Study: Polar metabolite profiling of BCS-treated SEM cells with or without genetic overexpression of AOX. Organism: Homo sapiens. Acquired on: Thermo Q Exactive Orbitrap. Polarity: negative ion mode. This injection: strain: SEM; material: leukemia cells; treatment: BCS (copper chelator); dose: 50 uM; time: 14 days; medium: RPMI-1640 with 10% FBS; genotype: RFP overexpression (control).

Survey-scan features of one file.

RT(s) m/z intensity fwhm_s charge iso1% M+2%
1069 116.962 6.6e4 6 - - -
1069 564.792 6.0e4 7 - - -
1070 458.826 2.0e5 22 - - -
1070 162.953 3.4e5 10 - - -
1070 288.887 1.8e5 23 - - -
1070 123.003 1.3e5 34 - - -
1070 189.008 1.1e5 25 - - -
1070 103.412 1.1e5 12 - - -
1070 188.956 9.3e4 9 - - -
1070 402.372 8.7e4 12 - - -
1070 70.312 7.2e4 10 - - -
1072 246.898 6.7e5 21 - - -
1072 180.926 5.2e5 29 - - -
1072 171.960 4.4e5 29 - - -
1072 203.986 3.1e5 29 - - -
1072 167.961 2.5e5 34 - - -
1072 134.973 1.8e5 32 - - -
1072 140.934 1.4e5 31 - - -
1072 253.927 8.9e4 23 - - -
1072 412.886 6.1e4 17 - - -
1073 460.825 7.3e4 19 - - -
1073 719.767 6.9e5 21 1 23 -
1073 162.967 4.3e5 31 - - -
1073 228.922 4.3e5 25 - - -
1073 392.855 3.2e5 23 - - -
1073 400.847 3.0e5 15 - - -
1073 838.396 1.5e5 7 - - -
1073 73.977 1.3e5 12 - - -
1073 220.918 1.2e5 13 - - -
1073 489.853 1.1e5 20 - - -
1073 85.752 1.1e5 7 - - -
1073 282.940 9.2e4 13 - - -
1073 667.284 7.1e4 4 - - -
1074 468.855 5.4e5 23 - - -
1075 144.975 1.0e6 34 - - -
1075 189.943 8.7e5 31 - - -
1075 860.052 6.7e5 18 - - -
1075 334.875 3.2e5 26 - - -
1075 294.890 2.6e5 15 - - -
1075 124.001 2.4e5 35 - - -
1075 620.814 2.3e5 10 - - -
1075 878.716 2.2e5 10 - - -
1075 706.783 2.1e5 19 - - -
1075 306.922 1.7e5 23 - - -
1075 377.910 1.5e5 22 - - -
1075 363.886 1.4e5 16 - - -
1075 661.775 1.2e5 7 - - -
1075 76.200 1.2e5 7 - - -
1075 101.989 1.2e5 32 - - -
1075 375.923 1.2e5 19 - - -
1075 87.973 1.0e5 10 - - -
1075 826.233 9.9e4 6 - - -
1075 335.060 9.3e4 21 - - -
1075 72.535 9.2e4 13 - - -
1075 555.808 8.7e4 7 - - -
1075 399.884 8.4e4 7 - - -
1075 310.877 7.0e4 15 - - -
1075 458.908 6.6e4 8 - - -
1076 560.317 3.8e5 19 - - -
1076 400.923 1.9e5 23 - - -
1076 294.876 1.3e5 28 - - -
1076 190.955 1.1e6 26 - - -
1076 296.920 1.1e6 22 - - -
1076 230.936 1.0e6 25 - - -
1076 82.975 8.9e5 28 - - -
1076 484.850 6.4e5 18 - - -
1076 789.408 5.9e5 19 - - -
1076 286.890 5.5e5 22 - - -
1076 277.925 5.5e5 24 - - -
1076 480.852 5.2e5 22 - - -
1076 754.087 5.2e5 16 - - -
1076 162.953 4.1e5 12 - - -
1076 150.962 3.8e5 32 - - -
1076 295.405 3.5e5 15 - - -
1076 188.930 2.8e5 10 - - -
1076 726.779 2.8e5 16 - - -
1076 898.210 2.7e5 18 2 95 -
1076 162.904 2.3e5 12 - - -
1076 692.785 1.9e5 19 - - -
1076 82.973 1.6e5 26 - - -
1076 246.942 1.6e5 19 - - -
1076 165.973 1.5e5 16 - - -
1076 498.819 1.5e5 15 - - -
1076 163.994 1.3e5 18 - - -
1076 334.732 1.3e5 20 - - -
1076 188.870 1.2e5 28 - - -
1076 102.990 1.1e5 12 - - -
1076 400.652 1.1e5 10 - - -
1076 896.041 1.1e5 6 - - -
1076 295.037 1.0e5 25 - - -
1076 83.726 9.9e4 25 - - -
1076 335.053 8.3e4 7 - - -
1076 434.858 7.3e4 10 - - -
1076 350.871 6.0e4 7 - - -
1077 352.862 4.6e5 22 - - -
1077 567.831 1.8e5 11 - - -
1077 334.854 1.5e5 25 - - -
1077 449.861 9.8e4 7 - - -
1077 401.079 9.3e4 22 - - -
1077 350.929 8.7e4 19 - - -
